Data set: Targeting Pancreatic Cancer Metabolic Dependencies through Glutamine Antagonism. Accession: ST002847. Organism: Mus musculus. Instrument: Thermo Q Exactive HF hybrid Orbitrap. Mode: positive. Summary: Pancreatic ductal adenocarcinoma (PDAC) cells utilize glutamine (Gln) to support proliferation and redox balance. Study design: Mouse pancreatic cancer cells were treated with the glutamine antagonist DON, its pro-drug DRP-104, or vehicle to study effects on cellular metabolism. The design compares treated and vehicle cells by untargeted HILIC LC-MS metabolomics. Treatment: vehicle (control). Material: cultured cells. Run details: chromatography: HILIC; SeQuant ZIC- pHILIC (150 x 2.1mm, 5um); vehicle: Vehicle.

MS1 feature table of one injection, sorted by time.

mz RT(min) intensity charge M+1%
88.0221 11.55 5.0e4 - -
745.5898 11.55 4.4e4 - -
88.1126 11.55 3.8e4 - -
408.0493 11.55 3.6e4 - -
121.9332 11.58 1.4e5 - -
78.0340 11.58 1.2e5 - -
147.1078 11.58 9.9e4 - -
116.0166 11.58 6.2e4 - -
121.9570 11.58 5.9e4 - -
268.1032 11.58 4.8e4 - -
152.0566 11.58 4.8e4 - -
213.0412 11.58 4.3e4 - -
182.1904 11.58 3.9e4 - -
212.1263 11.58 3.7e4 - -
78.0125 11.60 1.3e5 - -
130.0761 11.60 1.1e5 - -
134.0447 11.60 1.1e5 - -
233.0763 11.60 9.6e4 - -
762.5898 11.60 5.6e4 - -
121.8681 11.60 5.2e4 - -
78.0472 11.60 5.0e4 - -
759.5700 11.60 3.9e4 - -
190.0708 11.60 3.6e4 - -
121.9344 11.62 1.4e5 - -
78.0355 11.62 1.1e5 - -
117.0661 11.62 1.0e5 - -
749.6209 11.62 3.7e4 - -
212.0396 11.64 1.9e5 - -
244.1649 11.64 7.6e4 - -
276.1548 11.64 6.9e4 - -
391.1811 11.64 3.7e4 - -
212.1507 11.66 2.0e5 - -
477.0681 11.66 7.5e4 - -
272.1710 11.66 6.3e4 - -
359.2025 11.68 8.7e4 - -
301.1422 11.68 5.2e4 - -
236.0730 11.68 3.5e4 - -
169.9858 11.71 1.8e5 - -
148.0040 11.71 1.6e5 - -
72.0451 11.71 1.0e5 - -
